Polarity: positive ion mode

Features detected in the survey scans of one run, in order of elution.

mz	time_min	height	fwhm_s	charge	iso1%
479.955	1.04	2.9e1	8	-	-
146.962	1.04	2.5e1	6	-	-
232.507	1.04	1.7e1	10	-	-
373.009	1.04	1.1e1	5	-	-
147.953	1.05	2.9e1	10	-	-
138.981	1.05	2.9e1	7	-	-
187.984	1.05	2.8e1	11	-	-
172.979	1.05	2.6e1	14	-	-
287.956	1.05	2.4e1	14	-	-
317.012	1.05	2.2e1	9	-	-
155.974	1.05	1.5e1	6	-	-
269.950	1.07	2.8e1	9	-	-
287.962	1.07	2.4e1	11	-	-
161.973	1.07	1.7e1	8	-	-
233.499	1.07	1.2e1	6	-	-
157.975	1.09	2.4e1	10	-	-
281.052	1.11	2.2e1	11	-	-
382.845	1.12	9.9e0	8	-	-
187.989	1.14	2.6e1	6	-	-
289.979	1.14	1.4e1	10	-	-
415.882	1.14	1.2e1	7	-	-
274.974	1.14	1.1e1	10	-	-
103.965	1.17	2.5e1	22	-	-
319.977	1.17	1.6e1	10	-	-
153.962	1.17	8.1e0	6	-	-
144.962	1.21	1.8e1	9	-	-
155.976	1.22	2.1e1	7	-	-
200.959	1.22	1.1e1	9	-	-
101.508	1.22	1.0e1	17	-	-
130.049	1.22	9.6e0	4	-	-
124.959	1.22	8.4e0	7	-	-
304.150	1.26	2.2e1	10	-	-
109.970	1.26	9.1e0	11	-	-
110.979	1.29	1.5e1	18	-	-
282.057	1.29	1.0e1	7	-	-
161.973	1.31	2.1e1	12	-	-
108.964	1.31	1.5e1	20	-	-
221.084	1.31	1.1e1	14	-	-
308.969	1.33	1.3e1	12	-	-
463.872	1.33	1.3e1	6	-	-
